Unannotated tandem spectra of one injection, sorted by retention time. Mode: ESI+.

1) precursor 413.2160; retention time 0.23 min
strong (>30%): 216.1232
medium (5-30%): 245.0494 234.1343 413.2129 198.1137 143.0188 161.0306 217.1264 185.0282 227.0395 377.1955 203.0397 173.0312 263.0590 395.2065
weak (<5%): 205.0394 189.0244 246.0494

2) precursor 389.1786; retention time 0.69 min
strong (>30%): 389.1791
medium (5-30%): 121.0663 149.0599 387.1606 203.0528
weak (<5%): 146.0543 205.0493 218.1022 225.1085 177.0544 227.1230 123.0801 186.9679 219.0179 371.1663 253.0014

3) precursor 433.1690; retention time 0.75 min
strong (>30%): 227.1262
medium (5-30%): 433.1678 228.1303

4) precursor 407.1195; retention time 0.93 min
strong (>30%): 215.0545 193.0723
medium (5-30%): 194.0759 216.0566 233.0633
weak (<5%): 166.0619 405.1700 195.0881

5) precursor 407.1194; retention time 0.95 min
strong (>30%): 193.0729 215.0555
medium (5-30%): 194.0747 216.0582 166.0622 405.1738
weak (<5%): 227.1254 195.0873 233.0654 121.0645 140.0799 193.0225

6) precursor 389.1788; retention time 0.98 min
strong (>30%): 389.1787 387.1635
medium (5-30%): 230.1380 227.1234
weak (<5%): 121.0662 203.0519 193.0734 207.0291 371.1682 149.0600 369.1602 194.0765 307.1653 151.0784 195.0712 164.1070 209.1142 127.0383

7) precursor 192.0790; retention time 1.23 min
strong (>30%): 149.0596 177.0549 134.0375
medium (5-30%): 121.0644 148.0539 131.0509 151.0738 192.0780 105.0483 91.0539 147.0465 181.0890 133.0252 107.0502 117.0356 103.0563 165.0574 135.0433

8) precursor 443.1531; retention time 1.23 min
strong (>30%): 443.1537
medium (5-30%): 281.1030 369.1393 181.0845 183.0999 223.0984 204.0463 386.1737
weak (<5%): 441.1437 353.1397 192.0778

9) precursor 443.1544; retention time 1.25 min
strong (>30%): 443.1527
medium (5-30%): 281.0992 181.0848 441.1489 204.0465 241.1088 282.1098 192.0772 369.1333

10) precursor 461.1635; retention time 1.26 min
strong (>30%): 203.0530 281.0994
medium (5-30%): 282.1039 181.0869 241.1067 204.0583
weak (<5%): 200.2356 135.0463 192.0757 281.0585 223.0995

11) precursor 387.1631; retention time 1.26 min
strong (>30%): 387.1623
medium (5-30%): 230.1408 369.1503 203.0529 181.0893 385.1503
weak (<5%): 370.1616 225.1100 121.0620 355.1872 204.0571 373.1917 135.0473

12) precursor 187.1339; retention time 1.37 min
strong (>30%): 162.0555
medium (5-30%): 116.0498 144.0452
weak (<5%): 89.0394

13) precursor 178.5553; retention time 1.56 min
strong (>30%): 105.0362
medium (5-30%): 95.0492 148.0520 77.0400 106.0463
weak (<5%): 134.0315 107.0495 137.0553 166.0636 91.0564 121.0646

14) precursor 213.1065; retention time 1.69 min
strong (>30%): 196.0767 153.0925 184.0777 211.0867 167.0747
medium (5-30%): 168.0786 144.0789 197.0800 183.0649 198.0865

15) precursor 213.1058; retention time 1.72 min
strong (>30%): 213.1024
medium (5-30%): 196.0762 184.0760 153.0928 168.0811 183.0687 167.0741 211.0887
weak (<5%): 109.0644

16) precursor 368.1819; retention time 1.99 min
strong (>30%): 135.0805 219.1389 203.0509 107.0875 366.1262 209.1168 169.1218
medium (5-30%): 191.1451 244.1347 127.0407

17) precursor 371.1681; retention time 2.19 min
strong (>30%): 196.0381 371.1684
medium (5-30%): 197.0383 203.0538 135.0435
weak (<5%): 369.1511 163.0412

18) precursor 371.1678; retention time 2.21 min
strong (>30%): 196.0374 371.1673
medium (5-30%): 197.0408 203.0520 135.0452
weak (<5%): 195.9911 209.1160

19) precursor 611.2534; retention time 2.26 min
strong (>30%): 317.1215
medium (5-30%): 318.1244 155.0685 185.0433
weak (<5%): 319.1289 203.0541

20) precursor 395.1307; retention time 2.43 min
strong (>30%): 209.1149
medium (5-30%): 395.1310 211.1326 210.1211 218.1198

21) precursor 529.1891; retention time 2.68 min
strong (>30%): 529.1910 347.0948
medium (5-30%): 348.0988
weak (<5%): 259.0790 203.0559 304.1060 311.1843

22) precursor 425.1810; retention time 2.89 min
strong (>30%): 425.1809 203.0543
medium (5-30%): 237.1121 209.1164 264.1257 239.0345 135.0437 230.0798 232.0568 389.1713 116.0699

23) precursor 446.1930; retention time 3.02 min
strong (>30%): 446.1920
medium (5-30%): 312.1333 313.1387
weak (<5%): 294.1257 268.1411 183.0271 121.0667 443.1875 444.1801 384.1534 428.1796 209.0076 297.1119 311.1217 385.1523 443.1369 326.1437

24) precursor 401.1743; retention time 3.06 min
strong (>30%): 401.1723 383.1607
medium (5-30%): 137.0980 399.1611 249.1028 241.1450 221.1052 121.0648 165.0944 127.0416 189.1273 267.1170 97.0295
weak (<5%): 207.1394 109.0280 384.1605

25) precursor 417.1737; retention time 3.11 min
strong (>30%): 417.1734
medium (5-30%): 149.0967
weak (<5%): 400.2287 305.0938 161.0971 149.0666 238.1817 271.1177 121.0671 415.1554 179.1079

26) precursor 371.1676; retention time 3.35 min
strong (>30%): 371.1675
medium (5-30%): 203.0800 158.0591 132.0472 369.1496 130.0635
weak (<5%): 193.0898 203.0475 218.0907

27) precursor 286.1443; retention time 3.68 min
strong (>30%): 121.0649
medium (5-30%): 201.0569 135.0451 103.0542 148.0766 122.0674 115.0556 91.0537 143.0491 153.0898 171.0427 93.0709 95.0485
weak (<5%): 159.0451 105.0444 223.1284 149.0621 123.0437

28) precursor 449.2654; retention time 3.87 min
strong (>30%): 281.1504 449.2660
medium (5-30%): 282.1543 147.0928
weak (<5%): 283.1520

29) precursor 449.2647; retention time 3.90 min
strong (>30%): 281.1496 449.2654
medium (5-30%): 282.1548 147.0935 279.1331 447.2442
weak (<5%): 283.1556 277.0990 280.1229 135.0456 109.0264 275.0848 237.1863 149.0971 263.0862 263.1227 133.0997

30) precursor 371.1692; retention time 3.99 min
strong (>30%): 371.1685
medium (5-30%): 369.1526 135.0469 209.1542 218.1175 201.0543
weak (<5%): 277.1004 137.0973 149.0616 205.0973 203.0725 119.0871 133.1019 165.1264 109.0687 209.1091 353.1554 193.0860

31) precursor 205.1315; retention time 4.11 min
strong (>30%): 133.0653
medium (5-30%): 118.0418 105.0716 134.0685 103.0561 161.0577 121.0661
weak (<5%): 130.0642 129.0714 90.0474 132.0537 105.0485 145.1014 79.0538 205.1313

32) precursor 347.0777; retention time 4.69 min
strong (>30%): 333.1370 95.0135 304.1351 196.0760 123.0071 138.0691
medium (5-30%): 245.0461 165.0550 334.1377 332.1239 135.0430 141.0151 305.1133 345.1735 315.0491 166.0573 149.0590 290.1186

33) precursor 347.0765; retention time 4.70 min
strong (>30%): 333.1383 304.1351 95.0136 332.1320
medium (5-30%): 123.0074 138.0697 334.1430 196.0734 155.0727 305.1419 135.0421 245.0492 165.0551 217.0474 290.1202 149.1003 141.0177 135.0791

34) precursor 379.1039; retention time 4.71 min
strong (>30%): 292.1336 347.0762 123.0084
medium (5-30%): 169.0141 293.1379 95.0126 196.0724 151.0030 165.0563 245.0455 277.1119 197.0810 141.0184 138.0689 348.0799 315.0516 211.0595 248.1103

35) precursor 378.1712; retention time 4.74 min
strong (>30%): 378.1693 292.1328
medium (5-30%): 123.0098 165.0541 293.1368 347.0774 95.0135 169.0130 277.1088 197.0820 151.0029 211.0614 135.0445 138.0687 121.0665 153.0917 348.0898 278.1093

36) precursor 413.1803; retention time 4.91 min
strong (>30%): 413.1793
medium (5-30%): 139.1099 395.1640 203.1388 397.1843 231.1607 147.0774 151.0789 91.0541 135.0449 161.0990 398.1895 121.1043 323.1541
weak (<5%): 185.1548 149.0956 133.1035 229.1132

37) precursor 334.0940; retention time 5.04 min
strong (>30%): 332.1650 334.0932 317.1428
medium (5-30%): 289.1461 319.0702 302.0644 137.0466 135.0450 149.0576 318.1449
weak (<5%): 304.0450 288.1417 169.0374 320.0675 290.1517 260.0526 321.0753 274.0785

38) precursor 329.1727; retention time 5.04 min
strong (>30%): 135.0448
medium (5-30%): 317.1421 289.1463 136.0485 149.0609 281.0825 105.0325 121.0655 237.0965 125.0594
weak (<5%): 288.1339 318.1493 163.1128 252.1088

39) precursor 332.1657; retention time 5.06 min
strong (>30%): 332.1657
medium (5-30%): 317.1453 135.0453 289.1467 319.0699 318.1421 149.0600 137.0481 302.0685
weak (<5%): 290.1520 136.0497 121.0656 288.1397 288.0671 260.0599

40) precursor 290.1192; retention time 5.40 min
strong (>30%): 130.0659 290.1180 143.0738 262.1226 247.1017
medium (5-30%): 218.0978 246.0879 135.0443 263.1288 154.0658 133.0631 275.0963 230.0964 261.1158 182.0567 144.0782 145.0675 214.0882

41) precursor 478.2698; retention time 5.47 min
strong (>30%): 161.0612
medium (5-30%): 330.2155 162.0649 131.0487 318.2181 133.0651 218.1165 171.1503 300.2123
weak (<5%): 429.1616 188.1103 163.0641 203.0526

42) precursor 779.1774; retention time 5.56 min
strong (>30%): 369.0590 401.0846
medium (5-30%): 402.0876 370.0619
weak (<5%): 371.0637 403.0900

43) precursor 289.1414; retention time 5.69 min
strong (>30%): 167.0342 147.0438
medium (5-30%): 287.0911 119.0498 168.0382 148.0491 135.0447
weak (<5%): 166.9995 189.0555 91.0566 120.0531 185.0458

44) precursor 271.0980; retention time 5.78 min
strong (>30%): 256.2645 163.0403 106.0869
medium (5-30%): 88.0767 153.0173 215.0704 102.0930 165.0190 135.0441 197.0608 230.2491 242.0610 212.2430 105.0329 70.0685 141.0717
weak (<5%): 145.0651 164.0427

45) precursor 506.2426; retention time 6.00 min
strong (>30%): 506.2400
weak (<5%): 441.3393

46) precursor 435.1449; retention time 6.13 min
strong (>30%): 179.0356 283.0955
medium (5-30%): 197.0463 331.0801 180.0349 149.0220 209.0455 147.0437 285.1107 267.1008 219.0204
weak (<5%): 153.0553 131.0491 123.0451 189.0068 121.0660 207.0170 177.0083

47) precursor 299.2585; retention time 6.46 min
strong (>30%): 284.2963 147.0800
medium (5-30%): 95.0855 135.0429 105.0698 102.0952

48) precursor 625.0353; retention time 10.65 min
strong (>30%): 622.0292
medium (5-30%): 623.0319 540.0057
weak (<5%): 477.9893 558.0172 475.9945

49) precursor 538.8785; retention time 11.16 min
strong (>30%): 203.0535
medium (5-30%): 282.2819 381.8022 204.0583 426.7972 336.8133 471.7997 190.9035 299.3030 490.8119 283.2901 408.7868
weak (<5%): 382.8098

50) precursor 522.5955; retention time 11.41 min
strong (>30%): 522.6001
medium (5-30%): 365.1068 190.9057

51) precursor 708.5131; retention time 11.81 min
strong (>30%): 607.3921 663.4548 551.3295 495.2671 608.3987 664.4554
medium (5-30%): 552.3348 496.2712 665.4534 439.2123 609.3978 553.3363
weak (<5%): 708.5109 607.3037 203.0544 497.2785 706.5039 440.2126

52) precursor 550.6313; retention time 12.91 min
strong (>30%): 550.6282
medium (5-30%): 547.5661 203.0519
weak (<5%): 135.0024

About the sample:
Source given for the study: food metagenome
Mass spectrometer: maXis
Preparation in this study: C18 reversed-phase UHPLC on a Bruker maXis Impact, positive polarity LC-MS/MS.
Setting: food
Material: corsican honey
Method: maXis Impact C18 RP-UHPLC positive mode
Dataset: GFOP CMI workshop test data
Keywords: CMI workshop
MassIVE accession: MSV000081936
